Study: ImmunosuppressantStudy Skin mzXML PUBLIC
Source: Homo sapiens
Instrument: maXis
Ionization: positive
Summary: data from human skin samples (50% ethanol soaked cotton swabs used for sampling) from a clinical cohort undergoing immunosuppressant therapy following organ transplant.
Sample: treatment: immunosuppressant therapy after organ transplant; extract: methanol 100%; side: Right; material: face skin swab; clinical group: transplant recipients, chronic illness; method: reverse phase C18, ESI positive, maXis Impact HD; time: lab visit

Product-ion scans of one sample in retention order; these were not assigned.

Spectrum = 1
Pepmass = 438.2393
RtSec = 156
Peak m/z  intensity
107.0495  90
151.0291  75
157.0156  79
168.0685  79
207.0116  79
209.1125  115
225.1094  77
267.1551  115
274.1692  81
281.1359  90
311.1730  79
336.0921  79
370.0017  94
438.2384  1000

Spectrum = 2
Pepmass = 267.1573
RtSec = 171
Peak m/z  intensity
129.0678  232
131.0494  138
142.0752  155
144.0572  185
145.0627  226
157.0670  132
159.0797  206
170.0716  226
187.0770  170
189.0520  153
203.0708  174
204.0778  187
249.1136  151
267.1557  1000

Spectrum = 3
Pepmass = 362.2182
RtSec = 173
Peak m/z  intensity
111.0464  60
133.0656  54
137.0606  87
140.0462  127
141.0490  79
147.0421  62
151.0374  58
153.0550  62
162.0662  77
167.0727  55
181.0493  1000
182.0525  147
199.0561  48
239.0605  64

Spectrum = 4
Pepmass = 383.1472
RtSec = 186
Peak m/z  intensity
150.0662  137
156.1322  174
175.1138  93
183.1485  241
248.1399  540
249.1421  1000
250.1390  139
265.1445  91
267.1135  108
323.1581  113
365.1917  152
366.1969  113
381.1881  208
381.2256  219

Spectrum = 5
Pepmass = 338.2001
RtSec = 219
Peak m/z  intensity
79.0555  320
91.0534  447
108.0533  340
124.0789  340
145.0654  350
153.0903  330
160.0499  379
164.0856  427
168.8584  350
187.1119  388
193.1435  340
217.1204  427
309.1810  359
338.2013  1000

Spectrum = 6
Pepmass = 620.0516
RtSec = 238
Peak m/z  intensity
89.0584  330
133.0845  633
177.1138  241
221.1381  255
289.9441  211
351.9593  224
393.9706  422
413.9781  456
414.9767  228
455.9945  269
475.9908  259
477.9896  605
540.0068  1000
558.0163  388

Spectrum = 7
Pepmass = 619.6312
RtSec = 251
Peak m/z  intensity
89.0586  463
133.0854  1000
177.1116  366
188.1031  142
221.1397  215
351.9570  202
353.9586  142
415.9708  170
455.9858  147
475.9843  153
477.9882  215
540.0056  729
541.0164  149
558.0169  317

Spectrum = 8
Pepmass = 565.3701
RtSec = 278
Peak m/z  intensity
153.0899  231
191.1441  116
193.0826  116
227.1257  111
239.1477  116
251.1228  173
258.1411  111
350.1656  131
393.1842  113
409.1702  111
450.2944  111
525.2808  118
563.3569  666
565.3687  1000

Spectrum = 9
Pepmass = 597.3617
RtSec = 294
Peak m/z  intensity
137.0591  108
139.0753  103
149.0978  88
177.1303  117
184.0723  101
199.1424  90
207.1749  101
227.1260  94
288.0850  81
293.1653  121
579.3460  200
594.3190  85
595.3433  130
597.3572  1000

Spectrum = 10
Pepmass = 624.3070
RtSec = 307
Peak m/z  intensity
209.0786  176
227.1274  49
415.9709  65
435.1968  167
437.2141  91
455.9990  46
457.9837  67
475.9931  47
477.9927  48
540.0061  308
541.0100  57
558.0159  49
622.0280  1000
624.3066  136

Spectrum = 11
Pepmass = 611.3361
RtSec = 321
Peak m/z  intensity
197.0784  156
211.0933  163
225.1117  142
228.1282  168
229.0894  141
337.1017  144
409.2241  170
410.2251  215
423.2024  170
423.2346  269
437.2122  196
451.2316  253
609.3315  165
611.3367  1000

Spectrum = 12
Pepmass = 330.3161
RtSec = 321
Peak m/z  intensity
105.0337  450
149.0601  1000
150.0641  72
268.2627  604
269.2662  143

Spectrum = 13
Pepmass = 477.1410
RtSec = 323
Peak m/z  intensity
105.0330  124
151.0390  611
152.0420  48
229.0862  983
230.0892  180
267.0331  258
285.0432  312
286.0468  61
303.0539  491
304.0570  99
321.0649  1000
322.0678  135

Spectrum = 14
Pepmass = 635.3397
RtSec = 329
Peak m/z  intensity
125.0962  84
189.1117  103
209.1190  64
227.1275  116
228.1355  66
249.1099  197
250.1148  124
387.2400  84
409.2156  173
447.2369  282
448.2394  99
475.2280  143
633.3651  200
635.3416  1000

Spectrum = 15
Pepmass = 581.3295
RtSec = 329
Peak m/z  intensity
137.0941  128
183.0962  198
196.1032  102
211.0941  91
336.2271  102
337.2380  155
351.2144  136
399.2427  85
409.2178  170
410.2263  121
421.2203  187
422.2278  106
579.3471  221
581.3297  1000

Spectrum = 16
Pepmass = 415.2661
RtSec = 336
Peak m/z  intensity
85.0672  49
140.0713  45
149.1026  62
156.0711  57
159.0784  45
181.0827  46
199.1696  81
200.1736  61
202.0813  46
207.1546  53
229.0885  49
243.1219  58
255.1406  53
415.2652  1000

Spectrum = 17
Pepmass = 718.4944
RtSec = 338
Peak m/z  intensity
89.0603  47
133.0860  144
155.1055  41
184.0742  42
199.1695  1000
200.1723  111
221.1338  51
243.1958  44
399.2330  54

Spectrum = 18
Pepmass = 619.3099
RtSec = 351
Peak m/z  intensity
141.0906  64
165.1279  53
189.1131  88
227.1261  124
331.9536  83
393.9685  69
415.2341  77
455.9821  95
477.9888  103
499.3592  68
540.0110  163
617.3148  55
617.4042  53
619.3099  1000

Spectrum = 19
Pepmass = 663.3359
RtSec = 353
Peak m/z  intensity
89.0590  83
159.1199  67
161.0960  59
167.1093  64
177.1164  66
184.0740  54
227.1288  103
297.1872  56
327.2170  55
415.2367  62
476.2816  57
610.3799  62
661.3908  103
663.3343  1000

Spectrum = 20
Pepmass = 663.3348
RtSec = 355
Peak m/z  intensity
87.0811  64
105.0684  84
161.0952  72
189.1166  64
205.1191  96
227.1981  139
253.1929  70
265.1586  63
307.1846  63
339.1557  91
353.1692  79
367.1762  72
661.3947  116
663.3370  1000

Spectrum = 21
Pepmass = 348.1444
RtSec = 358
Peak m/z  intensity
92.0258  220
92.0392  163
101.0335  153
135.0450  1000
136.0260  167
139.0762  182
146.0714  282
161.0959  761
173.0970  191
263.1728  201
321.1118  206
330.1205  158
331.1236  163
339.1478  244

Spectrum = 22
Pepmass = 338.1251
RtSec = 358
Peak m/z  intensity
95.0826  75
105.0693  108
125.0613  95
135.0440  799
136.0468  88
146.0732  71
161.0967  553
162.0976  104
224.0131  64
241.0164  73
242.0218  126
248.9870  69
296.2942  1000
311.0523  61

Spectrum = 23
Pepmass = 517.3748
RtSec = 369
Peak m/z  intensity
125.0993  130
133.0845  90
177.1122  120
184.0732  281
189.1175  107
215.1443  71
217.1131  74
227.1292  172
227.2014  1000
228.2049  125
229.2082  82
233.1870  85
245.1379  109
515.3665  73

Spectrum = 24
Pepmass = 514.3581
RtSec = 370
Peak m/z  intensity
133.0833  41
177.1100  48
183.1767  44
227.2005  1000
228.2045  209
333.1844  53

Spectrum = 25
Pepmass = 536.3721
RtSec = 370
Peak m/z  intensity
121.0980  64
133.0881  77
137.0989  56
145.0816  65
174.0722  56
178.1207  61
189.1378  61
205.1250  64
227.1329  91
227.2017  1000
228.2027  336
241.1651  56
375.2570  62
391.1970  79

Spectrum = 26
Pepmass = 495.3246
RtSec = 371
Peak m/z  intensity
109.1017  56
184.0773  67
227.2005  1000
228.2042  306

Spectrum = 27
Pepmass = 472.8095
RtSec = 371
Peak m/z  intensity
227.2007  1000
228.2028  185
229.2079  41

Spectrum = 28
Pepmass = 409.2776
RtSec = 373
Peak m/z  intensity
119.0835  65
161.0639  97
174.0697  65
190.1202  67
227.1726  73
227.2004  1000
228.2038  149
229.2062  75
297.1803  77
298.0949  81
322.3098  139
324.3251  155
365.1450  71
377.2303  95

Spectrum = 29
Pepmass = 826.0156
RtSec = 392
Peak m/z  intensity
89.0559  136
117.0889  120
131.0703  95
133.0856  425
175.0956  101
177.1131  188
205.1193  82
221.1359  90
265.1618  82
283.1754  86
283.2633  1000
284.2646  279
371.2237  79
823.4484  109

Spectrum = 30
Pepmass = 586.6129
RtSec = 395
Peak m/z  intensity
89.0604  239
133.0881  416
138.0336  274
177.1109  190
178.1177  141
204.0724  149
245.1377  147
283.2636  1000
284.2688  223
285.2673  141
321.1438  149
333.1836  207
393.2054  147
470.1561  144

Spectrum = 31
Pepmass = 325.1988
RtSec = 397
Peak m/z  intensity
111.0840  92
114.9454  106
117.9691  89
146.9607  101
150.1330  95
157.1078  92
184.2106  161
186.2212  1000
248.8827  126
285.1114  92
289.1370  95
301.0055  121
319.0271  101
320.0253  141

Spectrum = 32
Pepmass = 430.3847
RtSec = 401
Peak m/z  intensity
309.2755  441
310.2799  124
311.2916  1000
312.2957  281
430.3838  87

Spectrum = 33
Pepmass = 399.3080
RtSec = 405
Peak m/z  intensity
83.0933  25
143.1020  25
145.0118  22
192.9912  25
197.1017  23
198.0927  27
250.9133  22
296.2922  31
309.2761  131
310.2835  42
322.2725  25
336.3279  24
355.1174  24
399.3080  1000

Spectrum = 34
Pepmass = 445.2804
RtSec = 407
Peak m/z  intensity
135.0412  45
161.0956  41
255.2314  585
256.2329  93
309.2788  46
401.1056  118
443.3329  1000

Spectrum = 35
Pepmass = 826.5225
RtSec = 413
Peak m/z  intensity
113.0617  43
117.0916  63
133.0862  193
159.1028  43
177.1118  126
184.0715  77
221.1374  45
283.1674  45
283.2635  1000
284.2683  214
333.1919  42
823.4448  68

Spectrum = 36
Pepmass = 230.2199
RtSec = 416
Peak m/z  intensity
77.0398  107
80.0253  65
95.0482  187
95.0855  63
105.0329  107
107.0825  73
108.0491  67
109.0221  69
110.1040  80
141.0725  71
151.0392  1000
152.0423  164
153.0459  210
167.9514  82

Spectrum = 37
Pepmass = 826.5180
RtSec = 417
Peak m/z  intensity
95.0845  164
133.0855  168
144.0757  112
177.1141  214
182.0586  136
193.8138  93
204.0697  108
282.2538  91
283.2656  224
311.2932  1000
312.2970  177
501.3436  93
599.3286  101
639.3470  97

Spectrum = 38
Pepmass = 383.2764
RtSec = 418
Peak m/z  intensity
131.9718  108
149.9830  46
281.1261  55
299.1281  63
319.1575  40
324.3250  1000
325.3292  117
337.1658  84
360.1808  93
383.2745  85

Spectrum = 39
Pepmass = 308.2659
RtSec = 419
Peak m/z  intensity
105.0341  46
135.0440  635
146.0728  129
147.0435  45
161.0968  1000
177.0557  87

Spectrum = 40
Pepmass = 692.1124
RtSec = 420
Peak m/z  intensity
89.0597  64
133.0852  125
177.1115  85
283.2630  1000
284.2674  198
285.2710  44
311.2926  288
312.2978  49
377.2109  44
395.3673  81

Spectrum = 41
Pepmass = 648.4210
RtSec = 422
Peak m/z  intensity
89.0589  88
133.0859  117
160.0453  46
177.1138  87
283.2635  1000
284.2659  201
311.2930  172

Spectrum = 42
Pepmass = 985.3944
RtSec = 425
Peak m/z  intensity
311.2939  47
673.2435  47
674.2336  106
675.2397  1000
676.2427  369
677.2448  91

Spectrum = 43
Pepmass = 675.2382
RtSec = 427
Peak m/z  intensity
133.0645  166
135.0436  334
159.1164  97
161.0956  109
311.2912  87
401.1034  94
402.1073  35
517.1285  200
518.1340  65
543.1800  128
544.1805  41
545.1878  23
673.2399  128
675.2375  1000

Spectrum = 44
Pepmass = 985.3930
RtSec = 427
Peak m/z  intensity
673.2398  63
674.2305  228
675.2370  1000
676.2401  416
677.2411  94

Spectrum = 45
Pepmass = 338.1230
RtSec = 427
Peak m/z  intensity
91.0403  61
95.0860  52
109.0985  75
118.0421  55
136.1182  54
152.1055  61
195.0882  133
216.8787  55
219.8626  50
224.1276  1000
224.1681  49
225.1323  142
299.1769  52
336.2513  448

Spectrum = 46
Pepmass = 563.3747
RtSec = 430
Peak m/z  intensity
121.1021  65
151.0226  95
215.0371  109
307.1335  170
308.1383  71
309.1514  439
310.1517  120
311.2949  151
325.1460  244
326.1631  62
327.1613  1000
328.1631  226
485.3769  61
563.3813  104

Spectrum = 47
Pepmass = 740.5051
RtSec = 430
Peak m/z  intensity
133.0866  65
177.1126  52
232.0756  263
233.0782  52
250.0862  1000
251.0893  156
283.2621  439
284.2648  66
307.2595  44
311.2939  159
362.2117  43
384.1936  100

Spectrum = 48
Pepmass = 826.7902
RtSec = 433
Peak m/z  intensity
89.0596  102
133.0844  147
177.1128  183
232.0752  1000
233.0795  367
250.0873  183
262.0331  55
311.2948  751
312.2977  216
350.0114  271
368.0222  480
369.0264  187
370.0282  62
386.0328  161

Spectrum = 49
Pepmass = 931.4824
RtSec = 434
Peak m/z  intensity
232.0766  649
233.0797  120
250.0872  1000
251.0902  156
465.1064  157
483.1163  425
484.1188  118
501.1270  139
509.0949  91
527.1061  282
528.1093  108
571.0957  426
572.0984  163
683.2198  101

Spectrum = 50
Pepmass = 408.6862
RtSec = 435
Peak m/z  intensity
105.0337  157
178.0780  247
194.0726  99
204.0825  298
232.0768  1000
233.0794  186
250.0873  119
251.0174  183
269.0260  124
278.0265  149
296.0368  349
305.0375  96
338.0635  114
388.0634  195

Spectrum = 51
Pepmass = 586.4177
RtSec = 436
Peak m/z  intensity
133.0865  79
210.9705  124
228.9802  293
283.2637  1000
284.2675  209
311.2946  266
333.1528  153
335.1684  971
336.1720  333
351.1642  81
353.1774  242
417.1743  87
435.1842  90
453.1943  286

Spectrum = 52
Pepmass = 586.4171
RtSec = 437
Peak m/z  intensity
89.0603  112
133.0861  226
177.1111  67
228.9793  68
239.1513  55
283.1734  107
283.2632  457
284.2693  98
311.2945  1000
312.2971  185
333.1450  111
335.1672  175
336.1700  87
377.2157  86

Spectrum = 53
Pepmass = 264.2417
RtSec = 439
Peak m/z  intensity
93.0340  73
121.0284  1000
122.0316  154
139.0390  353
140.0417  41

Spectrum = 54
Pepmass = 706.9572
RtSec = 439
Peak m/z  intensity
89.0594  63
133.0859  146
177.1118  134
311.2948  1000
312.2975  267
313.3025  43
349.2718  55
377.2145  45

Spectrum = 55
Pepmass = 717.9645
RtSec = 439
Peak m/z  intensity
89.0586  128
133.0857  184
177.1122  138
221.1378  79
283.1734  71
311.2944  1000
312.2960  251
333.1448  70
353.2646  72
375.1962  63
416.0565  88
421.2473  70
442.0345  58
460.0484  81

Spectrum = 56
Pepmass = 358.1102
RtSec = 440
Peak m/z  intensity
190.9588  53
192.9589  474
200.9847  59
208.9699  42
210.9696  499
211.9716  62
226.9842  54
228.9794  1000
229.9840  99
230.9808  69
232.0754  66
233.9847  118
251.9958  108
268.2988  51

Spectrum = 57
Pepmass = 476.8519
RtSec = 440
Peak m/z  intensity
251.0437  43
283.2631  1000
284.2657  163

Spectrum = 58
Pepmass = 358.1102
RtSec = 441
Peak m/z  intensity
81.0326  122
134.9573  75
192.9588  360
203.0820  70
210.9679  401
226.9830  110
228.9791  1000
229.9834  122
230.9885  84
232.0765  159
233.9868  107
250.0875  89
251.9964  135
268.3000  130

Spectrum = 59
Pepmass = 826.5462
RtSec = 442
Peak m/z  intensity
87.0453  99
133.0848  329
141.0914  77
177.1113  110
221.1395  122
227.1270  161
283.2631  1000
284.2660  128
311.2950  864
312.2970  225
401.1000  116
465.3206  206
823.1630  99
823.5099  91

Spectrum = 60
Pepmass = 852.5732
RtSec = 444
Peak m/z  intensity
133.0861  24
177.1088  28
283.2632  151
284.2663  126
285.2711  84
309.2791  24
311.2935  80
312.2976  52
469.1549  19
493.3546  17
848.6286  24
849.5607  28
850.5682  21
852.5732  1000

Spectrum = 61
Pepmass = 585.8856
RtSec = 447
Peak m/z  intensity
89.0596  123
95.0839  80
121.1002  70
133.0853  112
160.0463  97
177.1124  98
228.9804  92
262.1444  74
283.2610  105
284.2691  93
311.2956  1000
312.2980  257
313.2990  70
443.1842  123

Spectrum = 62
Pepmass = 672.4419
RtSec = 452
Peak m/z  intensity
133.0854  123
177.1130  72
283.2628  55
311.2943  1000
312.2973  223
339.3263  43

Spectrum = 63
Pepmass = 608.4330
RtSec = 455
Peak m/z  intensity
307.1370  64
309.1526  75
311.1673  266
311.2942  331
312.2983  66
327.1630  240
328.1650  85
329.1773  431
330.1802  99
345.1941  72
347.1880  1000
348.1902  215
365.1992  495
366.2023  91

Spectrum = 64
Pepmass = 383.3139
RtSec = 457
Peak m/z  intensity
97.1047  59
128.1512  62
160.9780  59
163.0870  64
188.9978  70
191.1503  59
196.9536  62
199.0623  67
204.0755  89
234.0856  159
324.3266  156
336.1723  75
341.1564  60
383.3125  1000

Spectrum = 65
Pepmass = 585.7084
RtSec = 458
Peak m/z  intensity
89.0592  92
95.0830  92
133.0857  110
167.1049  86
177.1113  212
221.1370  66
275.0723  75
311.2934  1000
312.2955  238
317.1806  70
339.3249  96
377.2122  75
377.3116  73
583.3843  76

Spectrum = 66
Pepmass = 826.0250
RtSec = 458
Peak m/z  intensity
89.0603  68
117.0904  43
133.0859  54
221.1352  40
267.2655  68
311.2942  1000
312.2986  355
313.3002  51
377.2133  77
421.2411  56
422.2957  42
823.0372  42
826.0173  238

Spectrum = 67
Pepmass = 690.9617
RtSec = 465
Peak m/z  intensity
133.0859  101
177.1101  54
309.2803  52
311.2943  1000
312.2979  286
313.2999  44
333.1457  69
355.1920  66
377.2127  43

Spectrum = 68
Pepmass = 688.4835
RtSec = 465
Peak m/z  intensity
133.0861  70
177.1122  62
297.2785  57
298.2803  49
309.2814  48
311.2943  1000
312.2986  215
333.1463  42

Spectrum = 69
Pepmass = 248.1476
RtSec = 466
Peak m/z  intensity
106.0340  72
113.9630  165
116.9639  181
125.9612  91
134.9771  114
144.9590  91
146.9739  181
154.9611  89
164.9843  1000
177.0693  99
178.0743  103
187.9999  213
204.0825  145
232.0779  105

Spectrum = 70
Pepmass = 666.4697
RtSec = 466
Peak m/z  intensity
133.0853  116
177.1116  97
184.0715  58
283.2618  129
309.2794  123
311.2950  1000
312.2977  223
377.2099  41

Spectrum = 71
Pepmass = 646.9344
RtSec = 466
Peak m/z  intensity
133.0859  59
177.1122  47
311.2940  1000
312.2978  264
355.1931  42

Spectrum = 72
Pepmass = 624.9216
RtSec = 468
Peak m/z  intensity
133.0851  70
177.1125  47
311.2945  1000
312.2966  254
313.3007  49
622.0283  193
623.0295  48

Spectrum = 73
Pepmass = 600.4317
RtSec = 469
Peak m/z  intensity
95.0853  44
133.0853  67
177.1136  73
311.2943  1000
312.2974  273
313.2985  47

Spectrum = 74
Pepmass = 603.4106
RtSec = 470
Peak m/z  intensity
109.1011  56
113.9621  52
133.0875  89
135.0432  74
136.0445  47
249.1090  63
311.2944  1000
312.2964  258
314.2790  55
421.2360  65
434.3767  59
449.3234  48
601.4168  61
603.4080  53

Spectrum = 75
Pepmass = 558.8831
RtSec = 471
Peak m/z  intensity
89.0605  43
133.0864  56
177.1139  41
311.2945  1000
312.2970  224
313.2990  41

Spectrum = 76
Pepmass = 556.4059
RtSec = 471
Peak m/z  intensity
89.0619  64
133.0868  53
311.2946  1000
312.2968  271
313.2971  42

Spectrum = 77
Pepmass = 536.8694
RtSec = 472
Peak m/z  intensity
133.0860  47
311.2945  1000
312.2980  216

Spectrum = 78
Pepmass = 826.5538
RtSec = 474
Peak m/z  intensity
89.0590  69
171.1378  199
172.1391  60
177.1120  66
199.1695  1000
200.1729  119
227.2008  386
228.2010  74
283.2603  113
311.2943  266
312.2935  75
339.3286  69
823.4775  90
824.4877  165

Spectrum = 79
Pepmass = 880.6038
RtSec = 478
Peak m/z  intensity
133.0848  47
135.0938  35
177.1109  48
227.2051  47
283.2631  65
311.2922  126
312.3008  86
313.2999  100
314.2991  45
349.1996  38
505.3509  39
877.5820  87
878.6075  51
880.6025  1000

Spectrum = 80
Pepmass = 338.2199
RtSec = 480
Peak m/z  intensity
146.0727  90
147.0428  68
161.0964  1000
162.0990  119
203.1062  83
338.2164  58

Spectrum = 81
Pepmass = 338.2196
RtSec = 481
Peak m/z  intensity
146.0722  69
150.0656  56
161.0965  1000
162.0993  102
203.1067  104
281.1561  65
338.2187  56

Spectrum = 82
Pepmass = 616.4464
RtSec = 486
Peak m/z  intensity
117.0941  32
133.0855  69
134.0880  29
177.1132  32
199.1716  47
200.1680  35
227.1991  39
255.2281  50
287.1547  24
293.2839  24
377.2171  34
613.4603  32
614.4323  29
616.4463  1000

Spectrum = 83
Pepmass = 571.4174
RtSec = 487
Peak m/z  intensity
95.9368  26
121.0889  29
133.0837  34
140.0665  32
199.1197  26
199.1671  215
200.1747  45
206.0811  30
227.2010  279
228.2055  47
312.2967  36
317.1685  31
569.3510  32
571.4179  1000

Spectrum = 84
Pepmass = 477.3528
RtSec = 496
Peak m/z  intensity
85.1022  61
95.0861  112
109.1012  75
121.1031  68
122.1081  68
123.0451  63
150.9688  71
227.1999  71
307.1743  59
333.1924  68
399.2333  80
474.3562  68
475.3571  71
477.3541  1000

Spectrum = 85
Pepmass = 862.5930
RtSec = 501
Peak m/z  intensity
171.1369  21
172.1418  21
199.1687  139
200.1727  79
201.1776  31
227.2009  110
228.2050  103
229.2074  31
255.2310  29
256.2339  24
311.2945  43
858.6435  31
859.6391  28
862.5940  1000

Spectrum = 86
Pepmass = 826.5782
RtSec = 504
Peak m/z  intensity
125.0949  70
175.1483  64
177.1135  75
189.1135  93
227.1993  1000
228.2039  138
311.2926  62
384.1885  89
463.3448  116
469.3683  75
507.3814  82
517.3807  99
661.4189  149
824.5770  105

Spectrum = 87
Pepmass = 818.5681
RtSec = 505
Peak m/z  intensity
95.0836  23
171.1374  115
172.1415  36
199.1683  22
200.1721  21
227.2023  56
228.2023  33
255.2309  80
256.2359  67
257.2398  36
283.2672  23
311.2950  25
814.6097  20
818.5671  1000

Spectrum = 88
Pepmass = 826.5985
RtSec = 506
Peak m/z  intensity
133.0860  118
137.0965  104
189.1102  130
227.1275  177
227.2002  1000
228.2037  149
311.2909  116
483.2653  109
483.3657  177
487.3013  118
491.3784  109
619.3934  111
661.4061  123
824.6417  116

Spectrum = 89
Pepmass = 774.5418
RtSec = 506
Peak m/z  intensity
199.1688  49
200.1728  45
201.1772  19
227.1999  49
228.2043  39
229.2093  15
255.2320  32
256.2377  16
774.5420  1000

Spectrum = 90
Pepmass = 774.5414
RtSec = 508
Peak m/z  intensity
133.0862  14
167.1019  16
171.1377  45
172.1407  45
173.1396  16
227.1301  14
227.1983  18
232.1343  16
255.2299  68
256.2347  89
257.2414  31
517.2715  14
772.4996  35
774.5417  1000

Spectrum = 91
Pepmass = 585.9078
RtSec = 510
Peak m/z  intensity
95.0842  70
137.0941  68
185.0788  59
211.0625  56
213.0750  121
223.1357  66
227.2009  1000
228.2039  151
229.2032  56
267.1157  54
283.2646  86
333.1765  61
333.2018  57
583.3952  53
